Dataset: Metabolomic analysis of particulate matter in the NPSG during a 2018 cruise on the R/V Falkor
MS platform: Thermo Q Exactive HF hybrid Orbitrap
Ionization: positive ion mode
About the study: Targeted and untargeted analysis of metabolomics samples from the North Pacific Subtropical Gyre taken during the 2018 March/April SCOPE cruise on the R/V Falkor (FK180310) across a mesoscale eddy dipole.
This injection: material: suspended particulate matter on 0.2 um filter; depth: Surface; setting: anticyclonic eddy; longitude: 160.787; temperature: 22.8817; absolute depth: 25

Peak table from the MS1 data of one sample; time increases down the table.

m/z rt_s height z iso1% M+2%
313.143 646 4.8e4 - - -
184.097 646 4.5e4 - - -
287.149 646 4.3e4 - - -
95.546 647 4.8e4 - - -
374.217 648 5.3e4 - - -
60.058 649 7.5e4 - - -
416.051 649 5.7e4 - - -
154.005 649 5.2e4 - - -
390.212 649 4.9e4 - - -
172.116 649 4.9e4 - - -
378.249 649 4.6e4 - - -
126.035 649 4.3e4 - - -
130.050 649 3.2e5 - - -
285.145 649 8.8e4 - - -
211.056 649 7.5e4 - - -
259.031 649 6.7e4 - - -
226.144 649 5.3e4 - - -
157.170 649 4.5e4 - - -
84.045 650 2.5e5 - - -
102.055 650 9.0e4 - - -
222.149 650 4.4e4 - - -
252.083 651 1.3e5 - - -
304.212 651 4.8e4 - - -
153.127 651 4.6e4 - - -
117.103 651 4.6e4 - - -
167.143 651 4.3e4 - - -
95.050 652 6.7e4 - - -
259.008 652 5.0e4 - - -
84.081 653 4.2e4 - - -
126.041 656 2.2e5 - - -
84.012 656 2.2e5 - - -
115.557 656 6.8e4 - - -
124.038 657 2.2e5 - - -
313.143 657 5.3e4 - - -
360.238 657 5.0e4 - - -
149.133 657 4.8e4 - - -
251.164 657 4.6e4 - - -
338.217 658 4.5e4 - - -
244.191 658 4.5e4 - - -
418.159 659 2.1e5 - - -
254.999 659 5.2e4 - - -
130.933 659 4.3e4 - - -
142.054 659 2.0e5 - - -
372.190 659 1.6e5 - - -
241.155 659 7.7e4 - - -
98.995 659 7.2e4 - - -
231.123 659 5.5e4 - - -
261.133 659 5.0e4 - - -
273.170 659 4.8e4 - - -
220.118 659 4.6e4 - - -
229.107 660 7.0e4 - - -
272.970 661 3.7e5 - - -
131.082 661 2.7e5 - - -
96.958 661 2.4e5 - - -
113.071 661 2.4e5 - - -
127.087 661 2.4e5 - - -
109.076 661 2.0e5 - - -
117.102 661 1.8e5 - - -
100.087 661 1.2e5 - - -
138.055 661 1.2e5 - - -
152.082 661 1.0e5 - - -
112.051 661 8.5e4 - - -
313.164 661 5.9e4 - - -
60.058 662 7.4e4 - - -
96.089 662 4.2e4 - - -
222.024 663 4.2e4 - - -
496.918 664 4.2e4 - - -
158.015 666 1.9e5 - - -
101.026 666 1.2e5 - - -
171.959 666 1.0e5 - - -
414.981 666 6.0e4 - - -
223.096 666 4.6e4 - - -
224.055 666 4.4e4 - - -
300.180 666 4.3e4 - - -
134.045 667 1.7e5 - - -
165.064 667 1.6e5 - - -
391.284 667 4.7e4 - - -
201.001 668 4.6e4 - - -
237.072 668 4.5e4 - - -
139.087 668 4.4e4 - - -
62.982 668 2.0e5 - - -
185.154 668 5.8e4 - - -
266.160 668 4.9e4 - - -
272.186 668 4.4e4 - - -
157.980 669 1.0e5 - - -
60.058 670 6.8e4 - - -
106.038 670 4.9e4 - - -
179.143 671 4.8e4 - - -
60.058 673 6.7e4 - - -
198.040 674 2.5e5 - - -
202.040 674 4.3e4 - - -
89.071 675 3.0e5 - - -
125.020 675 5.1e4 - - -
222.024 675 4.3e4 - - -
119.069 675 4.2e4 - - -
167.061 676 4.6e4 - - -
332.170 676 4.4e4 - - -
113.096 676 4.3e4 - - -
167.067 677 2.3e5 - - -
328.978 677 8.5e4 - - -
